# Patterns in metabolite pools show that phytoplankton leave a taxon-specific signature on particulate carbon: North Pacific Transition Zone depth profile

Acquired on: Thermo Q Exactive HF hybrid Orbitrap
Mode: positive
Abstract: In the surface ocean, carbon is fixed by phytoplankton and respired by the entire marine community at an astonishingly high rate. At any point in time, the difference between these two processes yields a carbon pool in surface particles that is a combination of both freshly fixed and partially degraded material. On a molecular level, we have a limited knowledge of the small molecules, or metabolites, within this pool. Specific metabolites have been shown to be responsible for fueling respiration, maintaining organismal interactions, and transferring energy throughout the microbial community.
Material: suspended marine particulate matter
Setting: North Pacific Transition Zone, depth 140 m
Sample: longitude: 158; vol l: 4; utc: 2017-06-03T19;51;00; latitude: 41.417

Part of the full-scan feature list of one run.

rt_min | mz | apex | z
10.90 | 601.018 | 2.5e5 | -
10.90 | 121.076 | 2.4e5 | -
10.92 | 194.010 | 9.6e6 | 1
10.92 | 94.045 | 9.2e6 | 1
10.92 | 114.559 | 2.4e6 | -
10.92 | 152.983 | 2.0e6 | 1
10.92 | 198.004 | 1.9e6 | 1
10.92 | 289.929 | 1.5e6 | 1
10.92 | 205.986 | 1.4e6 | 1
10.92 | 95.044 | 1.3e6 | -
10.92 | 71.061 | 1.2e6 | -
10.92 | 60.064 | 1.1e6 | -
10.92 | 94.546 | 1.1e6 | -
10.92 | 287.932 | 1.0e6 | 1
10.92 | 181.986 | 8.5e5 | 1
10.92 | 164.960 | 8.0e5 | 1
10.92 | 94.547 | 6.0e5 | -
10.92 | 217.963 | 5.7e5 | 1
10.92 | 170.010 | 5.5e5 | 1
10.92 | 156.984 | 4.7e5 | -
10.92 | 86.072 | 4.3e5 | -
10.92 | 73.532 | 3.7e5 | -
10.92 | 98.072 | 3.6e5 | -
10.92 | 60.058 | 3.4e5 | -
10.92 | 236.986 | 3.3e5 | 1
10.92 | 600.020 | 3.1e5 | -
10.92 | 156.977 | 3.1e5 | -
10.92 | 301.906 | 3.1e5 | -
10.92 | 103.051 | 2.9e5 | -
10.92 | 265.929 | 2.6e5 | 1
10.93 | 207.983 | 1.6e6 | 1
10.93 | 198.010 | 1.5e6 | 1
10.93 | 183.983 | 9.7e5 | 1
10.93 | 219.960 | 8.7e5 | 1
10.93 | 170.994 | 6.1e5 | 1
10.93 | 168.954 | 3.0e5 | -
10.95 | 104.082 | 2.8e5 | -
11.00 | 179.073 | 2.5e5 | -
11.01 | 285.047 | 7.2e5 | -
11.01 | 720.055 | 2.4e5 | -
11.01 | 366.549 | 2.4e5 | -
11.03 | 74.097 | 2.9e5 | -
11.04 | 603.065 | 2.8e5 | -
11.06 | 713.066 | 1.9e7 | 1
11.06 | 711.069 | 1.5e7 | 1
11.06 | 717.060 | 8.4e6 | 1
11.06 | 709.072 | 7.7e6 | -
11.06 | 553.058 | 2.4e6 | -
11.06 | 340.047 | 2.1e6 | -
11.06 | 446.053 | 1.6e6 | 1
11.06 | 555.055 | 1.4e6 | -
11.06 | 444.056 | 1.3e6 | -
11.06 | 721.055 | 1.1e6 | -
11.06 | 499.056 | 8.7e5 | -
11.06 | 607.060 | 8.2e5 | 1
11.06 | 391.053 | 7.0e5 | -
11.06 | 497.059 | 6.9e5 | -
11.06 | 393.050 | 6.9e5 | -
11.06 | 501.054 | 6.3e5 | -
11.06 | 181.037 | 5.9e5 | -
11.06 | 283.050 | 4.2e5 | -
11.06 | 877.069 | 3.7e5 | 1
11.06 | 420.550 | 3.7e5 | -
11.06 | 395.047 | 3.7e5 | -
11.06 | 503.051 | 3.5e5 | -
11.06 | 450.047 | 3.3e5 | -
11.06 | 365.550 | 3.1e5 | -
11.06 | 723.051 | 2.7e5 | -
11.06 | 658.066 | 2.7e5 | 1
11.06 | 662.060 | 2.4e5 | -
11.10 | 82.014 | 2.9e5 | -
11.12 | 141.006 | 2.5e6 | 1
11.12 | 132.077 | 1.7e6 | 1
11.12 | 93.074 | 1.4e6 | -
11.12 | 257.989 | 6.2e5 | 1
11.12 | 159.017 | 6.0e5 | 1
11.12 | 185.031 | 4.5e5 | -
11.12 | 176.092 | 2.7e5 | -
11.12 | 242.987 | 2.5e5 | -
11.13 | 182.033 | 1.6e7 | 1
11.13 | 240.023 | 1.2e6 | 1
11.13 | 213.098 | 1.2e6 | -
11.13 | 198.997 | 9.1e5 | 1
11.13 | 186.027 | 6.7e5 | 1
11.15 | 84.081 | 8.2e5 | 1
11.15 | 111.069 | 3.7e5 | -
11.15 | 190.107 | 2.6e5 | -
11.16 | 151.035 | 2.3e6 | 1
11.16 | 157.074 | 1.5e6 | 1
11.16 | 104.071 | 4.1e5 | -
11.16 | 110.072 | 3.4e5 | -
11.18 | 258.110 | 5.8e5 | 1
11.18 | 125.071 | 3.7e5 | 1
11.20 | 111.056 | 3.0e5 | -
11.21 | 62.061 | 1.6e7 | 1
11.21 | 61.040 | 6.6e5 | -
11.21 | 312.040 | 4.2e5 | -
11.23 | 142.007 | 2.7e5 | -
11.27 | 61.040 | 7.1e5 | -
11.29 | 218.139 | 3.5e5 | -
